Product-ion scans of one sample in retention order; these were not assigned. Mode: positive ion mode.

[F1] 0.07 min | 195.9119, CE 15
large [above 25% of base peak] at m/z 102.090, 112.962, 113.965, 118.920, 136.932, 138.949, 156.974, 165.902, 168.084.
medium [5-25%] at m/z 138.954.

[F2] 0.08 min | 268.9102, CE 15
large [above 25% of base peak] at m/z 128.896, 139.008, 149.927, 150.913, 155.859, 164.925, 164.999, 165.927, 169.903, 171.862, 182.937, 228.889, 237.969, 241.303.

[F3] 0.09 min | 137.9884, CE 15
large [above 25% of base peak] at m/z 100.955, 121.192.

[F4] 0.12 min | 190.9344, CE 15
large [above 25% of base peak] at m/z 110.074, 116.976, 130.014, 135.047, 145.001, 150.915, 168.923, 179.915.

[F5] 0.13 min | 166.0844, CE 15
large [above 25% of base peak] at m/z 144.951.

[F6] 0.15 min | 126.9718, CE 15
large [above 25% of base peak] at m/z 106.421, 124.534.

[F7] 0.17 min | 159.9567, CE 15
large [above 25% of base peak] at m/z 108.758, 120.649, 127.208, 128.661, 130.895, 133.805, 153.671, 157.728, 158.361.

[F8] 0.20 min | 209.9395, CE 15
large [above 25% of base peak] at m/z 110.061, 118.922, 132.903, 133.905, 134.895, 146.024, 149.108, 149.908, 165.113, 168.924, 169.919, 192.067.

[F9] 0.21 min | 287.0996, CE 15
large [above 25% of base peak] at m/z 128.873, 151.900, 193.216, 209.869, 209.874, 227.888, 233.855, 268.909.
medium [5-25%] at m/z 144.922, 150.916, 174.026, 182.013, 190.208, 198.927.

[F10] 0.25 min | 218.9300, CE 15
large [above 25% of base peak] at m/z 114.028, 114.954, 115.031, 118.065, 118.924, 130.977, 136.930, 142.066, 143.049, 176.180, 179.203, 182.913, 203.067, 208.768.

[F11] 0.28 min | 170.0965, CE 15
large [above 25% of base peak] at m/z 111.044, 111.901, 118.922, 129.071, 143.112.

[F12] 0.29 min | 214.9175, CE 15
large [above 25% of base peak] at m/z 100.913, 132.968, 143.086, 162.974.

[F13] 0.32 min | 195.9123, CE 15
large [above 25% of base peak] at m/z 118.921, 139.951, 148.949, 177.229.

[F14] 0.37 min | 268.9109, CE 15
large [above 25% of base peak] at m/z 132.903, 150.916, 157.896, 166.927, 180.919, 190.902, 192.870, 192.886, 210.881, 212.955, 217.082, 223.876, 228.895, 246.903.

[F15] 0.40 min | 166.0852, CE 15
large [above 25% of base peak] at m/z 102.825, 110.080, 142.613, 147.841, 166.085.

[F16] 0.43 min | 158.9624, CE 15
large [above 25% of base peak] at m/z 127.416, 134.082.

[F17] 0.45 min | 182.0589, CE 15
large [above 25% of base peak] at m/z 120.940, 125.046, 139.989, 140.018, 143.162, 170.983.

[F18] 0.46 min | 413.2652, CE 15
large [above 25% of base peak] at m/z 230.923, 251.172, 284.873, 284.976, 295.310, 297.809, 301.138, 332.802, 335.828, 357.849.
medium [5-25%] at m/z 199.908, 256.021, 290.975, 330.832.

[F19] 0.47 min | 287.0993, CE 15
large [above 25% of base peak] at m/z 209.874, 228.885, 258.762, 265.736.
medium [5-25%] at m/z 139.992, 150.902, 190.836, 192.869, 204.889, 213.875, 226.894, 235.120, 264.003, 278.800.

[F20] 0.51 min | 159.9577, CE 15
large [above 25% of base peak] at m/z 160.097.

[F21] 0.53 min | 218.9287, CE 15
large [above 25% of base peak] at m/z 106.071, 124.919, 128.066, 149.969, 156.041, 159.120, 162.935, 172.220, 176.863, 182.109, 199.797, 202.023, 203.875.

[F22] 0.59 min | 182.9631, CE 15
large [above 25% of base peak] at m/z 111.018, 135.959, 140.920, 154.049.

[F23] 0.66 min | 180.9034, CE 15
large [above 25% of base peak] at m/z 110.058.

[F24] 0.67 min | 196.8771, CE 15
large [above 25% of base peak] at m/z 122.023, 196.880.

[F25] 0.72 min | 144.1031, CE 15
large [above 25% of base peak] at m/z 144.103.
small [below 5%] at m/z 102.055.

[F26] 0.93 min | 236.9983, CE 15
large [above 25% of base peak] at m/z 101.043, 102.961, 122.062, 124.088, 135.083, 138.892, 147.012, 149.106, 150.024, 154.016, 162.975, 169.083, 197.140, 235.184.

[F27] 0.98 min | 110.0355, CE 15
large [above 25% of base peak] at m/z 110.057.

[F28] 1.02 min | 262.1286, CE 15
large [above 25% of base peak] at m/z 136.969, 144.103, 180.067, 262.127.
medium [5-25%] at m/z 103.040, 119.046, 124.045, 128.936, 145.108, 152.035, 166.085, 169.045, 184.962, 185.869.

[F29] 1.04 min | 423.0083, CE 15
large [above 25% of base peak] at m/z 124.990, 140.020, 140.989, 145.019, 145.963, 168.980, 170.070, 180.979, 188.105, 193.908, 222.995, 235.031, 241.025, 289.053.

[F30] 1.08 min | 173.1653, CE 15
large [above 25% of base peak] at m/z 117.057, 130.033, 139.000, 156.085, 157.012, 160.041, 173.164.

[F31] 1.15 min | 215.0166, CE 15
large [above 25% of base peak] at m/z 119.048, 136.077, 139.004.
medium [5-25%] at m/z 107.051, 110.976, 120.086, 132.080, 132.835, 136.932, 140.020, 152.070, 170.059, 186.090, 194.084.

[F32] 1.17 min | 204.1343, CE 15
large [above 25% of base peak] at m/z 109.992, 117.056, 119.015, 120.031, 127.038, 130.064, 139.008, 142.055, 158.131, 159.093, 160.078, 160.085, 187.051, 204.133.

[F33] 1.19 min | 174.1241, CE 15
large [above 25% of base peak] at m/z 117.057, 130.095, 132.085, 133.028, 140.024, 143.018, 145.815, 174.124.
medium [5-25%] at m/z 164.980.

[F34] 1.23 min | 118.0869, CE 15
large [above 25% of base peak] at m/z 107.075.

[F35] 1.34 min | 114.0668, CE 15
large [above 25% of base peak] at m/z 111.519, 114.065.

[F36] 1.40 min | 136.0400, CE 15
large [above 25% of base peak] at m/z 110.060, 119.033, 136.038.

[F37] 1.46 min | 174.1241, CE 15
large [above 25% of base peak] at m/z 108.844, 116.034, 119.985, 133.054, 144.081, 145.923, 146.984, 153.000, 153.106, 159.012, 160.075, 160.911, 169.848, 174.121.

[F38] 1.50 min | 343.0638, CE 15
large [above 25% of base peak] at m/z 109.052, 118.921, 131.951, 146.062, 151.897, 155.082, 166.053, 167.033, 209.984, 259.847, 271.012, 278.991, 286.931, 314.070.

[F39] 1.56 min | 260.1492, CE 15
large [above 25% of base peak] at m/z 114.066, 114.069, 144.103, 260.149.
medium [5-25%] at m/z 108.047, 114.061, 115.069, 153.039, 157.895, 200.978, 205.011, 206.876, 225.128, 228.064.

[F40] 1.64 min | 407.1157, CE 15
large [above 25% of base peak] at m/z 136.989, 179.984, 205.002, 221.000, 226.985, 244.973, 267.017, 278.101.
medium [5-25%] at m/z 129.103, 158.044, 167.069, 188.000, 278.082, 346.095.

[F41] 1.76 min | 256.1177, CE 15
large [above 25% of base peak] at m/z 117.069, 122.060, 125.107, 130.066, 142.084, 154.034, 155.052, 156.052, 197.080, 197.131, 209.132, 213.104, 224.954, 256.117.

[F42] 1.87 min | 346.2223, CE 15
large [above 25% of base peak] at m/z 132.044, 146.059, 155.116, 170.081, 171.067, 171.081, 183.114, 186.060, 197.069, 207.073, 258.100, 287.067, 301.139, 346.224.

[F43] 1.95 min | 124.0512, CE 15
large [above 25% of base peak] at m/z 124.053.

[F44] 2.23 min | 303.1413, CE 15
large [above 25% of base peak] at m/z 153.018, 172.044, 215.039, 258.045.
medium [5-25%] at m/z 101.043, 115.041, 119.087, 137.059, 170.066, 177.052, 177.058, 188.028, 197.072, 259.050.

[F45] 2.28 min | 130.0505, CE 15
large [above 25% of base peak] at m/z 106.827, 130.049.

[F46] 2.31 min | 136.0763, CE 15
large [above 25% of base peak] at m/z 135.460.

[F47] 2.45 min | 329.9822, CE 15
large [above 25% of base peak] at m/z 130.068, 131.085, 147.015, 186.051, 187.011, 188.007, 197.077, 203.070, 203.971, 243.112, 249.142, 274.185, 313.106, 326.671.

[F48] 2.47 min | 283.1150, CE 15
large [above 25% of base peak] at m/z 283.112, 283.119.
medium [5-25%] at m/z 108.929, 130.066, 134.097, 137.075, 157.077, 176.108, 186.025, 199.095, 216.062, 219.086, 229.110, 259.271.

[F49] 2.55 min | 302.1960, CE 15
large [above 25% of base peak] at m/z 302.196.
medium [5-25%] at m/z 119.089, 144.105, 155.085, 172.995, 188.074, 212.072.
small [below 5%] at m/z 142.079, 147.013, 151.005, 153.022, 191.001, 202.842, 250.129.

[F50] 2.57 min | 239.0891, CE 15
large [above 25% of base peak] at m/z 105.071, 114.055, 129.069, 135.066, 139.011, 151.077, 165.071, 180.013, 194.059, 200.171, 201.007, 214.968, 224.121, 239.088.

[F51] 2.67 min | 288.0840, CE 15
large [above 25% of base peak] at m/z 102.101, 137.915, 152.910, 155.120, 162.192, 163.007, 170.065, 173.036, 200.151, 203.066, 216.104, 267.260, 268.934, 288.085.

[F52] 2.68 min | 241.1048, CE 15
large [above 25% of base peak] at m/z 147.984, 154.067, 163.007, 222.093.
medium [5-25%] at m/z 135.887, 144.053, 145.912, 153.074, 164.003, 166.050, 178.033, 179.107, 183.065, 197.881.

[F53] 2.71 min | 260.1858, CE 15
large [above 25% of base peak] at m/z 109.068, 120.084, 128.051, 128.061, 135.046, 136.040, 136.931, 141.069, 161.979, 170.062, 178.979, 187.074, 190.079, 260.184.

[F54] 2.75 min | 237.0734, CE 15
large [above 25% of base peak] at m/z 115.055, 125.060, 130.065, 146.083, 148.028, 158.181, 162.004, 164.905, 166.905, 177.054, 181.799, 200.062, 210.001, 220.073.

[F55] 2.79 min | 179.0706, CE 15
large [above 25% of base peak] at m/z 106.039, 120.081, 124.052, 125.053, 126.064, 131.042, 135.043, 136.023, 139.990, 146.085, 152.064, 163.061, 165.071.
medium [5-25%] at m/z 108.019.

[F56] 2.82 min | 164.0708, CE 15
large [above 25% of base peak] at m/z 121.072, 121.093, 122.038, 122.060, 123.064, 124.079, 133.067, 139.052, 140.062, 145.104, 148.075, 153.070, 162.040, 164.072.

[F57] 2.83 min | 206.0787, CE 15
large [above 25% of base peak] at m/z 105.036, 123.119, 126.130, 130.031, 142.066, 145.030, 148.077, 149.118, 151.049, 152.056, 161.062, 162.130, 167.070, 189.018.

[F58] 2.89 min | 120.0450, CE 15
large [above 25% of base peak] at m/z 112.129, 120.045.
medium [5-25%] at m/z 100.966, 102.975, 105.052, 113.079, 114.842, 117.999.

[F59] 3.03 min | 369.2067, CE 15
large [above 25% of base peak] at m/z 369.206.
medium [5-25%] at m/z 133.100, 137.063, 142.080, 145.064, 168.084, 193.122, 203.953, 207.976, 210.938, 244.068, 247.165, 251.940, 326.077.

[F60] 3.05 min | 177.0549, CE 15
large [above 25% of base peak] at m/z 117.031, 120.082, 121.075, 128.064, 131.062, 131.085, 132.083, 132.088, 134.059, 145.064, 152.062, 160.075, 160.080, 162.057.

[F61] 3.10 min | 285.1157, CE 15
large [above 25% of base peak] at m/z 151.076, 153.069, 160.085, 171.083, 174.970, 178.081, 179.036, 195.079, 198.022, 198.092, 204.824, 209.873, 227.054, 274.972.

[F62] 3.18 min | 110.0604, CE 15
large [above 25% of base peak] at m/z 109.066.

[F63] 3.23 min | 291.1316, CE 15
large [above 25% of base peak] at m/z 119.052, 119.084, 126.028, 128.061, 138.865, 147.046, 149.085, 171.086, 173.133, 189.831, 190.130, 243.099, 280.723, 291.129.

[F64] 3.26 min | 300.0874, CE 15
large [above 25% of base peak] at m/z 103.040, 125.096, 144.102, 184.993, 198.023, 245.139.
medium [5-25%] at m/z 128.873, 130.068, 139.074, 144.976, 159.959, 180.058, 185.997, 204.027.

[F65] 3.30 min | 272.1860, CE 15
large [above 25% of base peak] at m/z 112.074, 117.057, 129.091, 130.064, 136.079, 155.071, 166.069, 175.074, 189.974, 191.991, 196.075, 197.074, 205.013, 213.114.

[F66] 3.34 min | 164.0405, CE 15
large [above 25% of base peak] at m/z 104.065, 107.051, 119.084, 120.045, 121.063, 121.067, 121.104, 122.073, 123.045, 137.096, 142.110, 145.069, 145.103, 152.069.

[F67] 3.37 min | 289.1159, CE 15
large [above 25% of base peak] at m/z 108.041, 127.056, 131.034, 133.120, 134.012, 139.947, 141.070, 153.023, 165.957, 185.944, 207.008, 208.936, 224.061, 289.117.

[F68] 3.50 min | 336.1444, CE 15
large [above 25% of base peak] at m/z 100.074, 122.951, 124.082, 125.023, 131.053, 134.096, 145.075, 175.041, 196.006, 197.930, 247.119, 277.072, 325.113, 336.148.

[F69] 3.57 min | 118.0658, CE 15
large [above 25% of base peak] at m/z 118.085, 118.089.

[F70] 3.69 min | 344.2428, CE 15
large [above 25% of base peak] at m/z 147.045, 344.242.
medium [5-25%] at m/z 105.071, 141.071, 143.071, 144.100, 144.105, 161.058, 165.068, 201.023, 242.098, 267.159, 277.113, 327.104.

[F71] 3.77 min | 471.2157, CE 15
large [above 25% of base peak] at m/z 163.039, 176.984, 249.116, 295.185, 295.193, 297.162, 297.169, 422.374.
medium [5-25%] at m/z 153.115, 174.107, 200.037, 367.191, 380.415, 421.154.

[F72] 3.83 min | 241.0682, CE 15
large [above 25% of base peak] at m/z 102.006, 105.952, 112.148, 128.063, 142.902, 150.917, 164.042, 181.110, 190.217, 194.120, 200.827, 202.993, 213.836, 216.008.

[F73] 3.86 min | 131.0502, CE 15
large [above 25% of base peak] at m/z 117.058.

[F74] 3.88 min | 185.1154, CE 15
large [above 25% of base peak] at m/z 109.920, 113.131, 129.941, 138.970, 139.001, 142.079, 143.087, 144.067, 150.090, 160.077, 164.148, 166.090, 178.014, 185.115.

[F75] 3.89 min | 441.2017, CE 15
large [above 25% of base peak] at m/z 100.076, 165.056, 205.050, 207.102.
medium [5-25%] at m/z 100.081, 147.046, 153.057, 189.090, 193.084, 205.086, 223.096, 387.197, 407.136, 441.204.

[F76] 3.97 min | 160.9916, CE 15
large [above 25% of base peak] at m/z 121.063, 122.073, 131.051, 131.060, 133.067, 146.024, 146.071.

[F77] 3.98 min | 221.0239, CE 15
large [above 25% of base peak] at m/z 117.002, 118.004, 121.022, 160.991, 164.120, 179.000.
medium [5-25%] at m/z 115.058, 120.993, 147.047, 148.176, 163.040, 176.063, 176.998, 177.067.

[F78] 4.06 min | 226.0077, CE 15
large [above 25% of base peak] at m/z 123.083, 124.074, 134.096, 139.055, 140.070, 148.952, 149.908, 151.029, 164.031, 170.061, 172.080, 180.084, 191.078, 197.062.

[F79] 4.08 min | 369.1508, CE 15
large [above 25% of base peak] at m/z 157.016, 193.118, 199.019, 369.148.
medium [5-25%] at m/z 148.995, 149.870, 164.060, 173.097, 193.126, 202.099, 243.147, 280.787, 300.782, 316.024.

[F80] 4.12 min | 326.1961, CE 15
large [above 25% of base peak] at m/z 112.991, 153.022, 156.979, 170.993, 191.041, 191.093, 192.064, 195.114, 197.079, 209.048, 209.872, 221.058, 223.065, 227.059.

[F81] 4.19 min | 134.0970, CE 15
large [above 25% of base peak] at m/z 117.068.

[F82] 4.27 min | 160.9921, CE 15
large [above 25% of base peak] at m/z 103.056, 105.004, 107.050, 116.051, 127.042, 127.057, 129.066, 130.062, 159.115.

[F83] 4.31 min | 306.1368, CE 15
large [above 25% of base peak] at m/z 128.049, 130.069, 153.976, 180.066, 180.073, 180.104, 187.081, 198.929, 209.874, 227.891, 233.121, 244.088, 270.110, 299.945.

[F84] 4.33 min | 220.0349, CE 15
large [above 25% of base peak] at m/z 100.933, 118.921, 121.065, 124.007, 137.165, 138.966, 139.005, 140.957, 158.018, 162.091, 164.018, 175.087, 179.021, 218.092.

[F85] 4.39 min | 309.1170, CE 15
large [above 25% of base peak] at m/z 121.066, 124.007, 145.012, 152.040, 154.048, 164.011, 169.027, 174.004, 202.968, 206.084, 209.871, 211.873, 250.900, 266.144.

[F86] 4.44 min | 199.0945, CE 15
large [above 25% of base peak] at m/z 103.056, 116.056, 117.933, 120.971, 128.064, 152.092, 171.047, 185.070.
medium [5-25%] at m/z 163.010, 183.118.

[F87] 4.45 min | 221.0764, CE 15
large [above 25% of base peak] at m/z 104.063, 128.062, 131.050, 172.114, 176.120, 177.053, 179.081, 207.033.

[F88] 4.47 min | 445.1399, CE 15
large [above 25% of base peak] at m/z 119.087, 135.116, 194.924, 201.243, 201.888, 207.108, 238.080, 267.854, 269.061, 273.111, 310.016, 336.082, 340.887, 357.075.

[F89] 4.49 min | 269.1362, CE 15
large [above 25% of base peak] at m/z 107.030, 111.144, 130.049, 132.904, 148.924, 150.914, 153.107, 163.806, 166.935, 167.046, 180.015, 183.120, 228.774, 247.247.

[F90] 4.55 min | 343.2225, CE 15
large [above 25% of base peak] at m/z 118.078, 159.117, 198.090, 343.221.
medium [5-25%] at m/z 113.045, 145.031, 163.072, 165.057, 182.105, 224.015, 226.096, 226.171, 325.122, 340.377.

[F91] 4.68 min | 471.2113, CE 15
large [above 25% of base peak] at m/z 100.076, 177.054, 205.050, 471.214.
medium [5-25%] at m/z 170.135, 206.053, 223.804, 236.095, 249.838, 262.102, 295.166, 349.095, 355.121, 412.176.

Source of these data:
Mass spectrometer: Waters SYNAPT G2-S
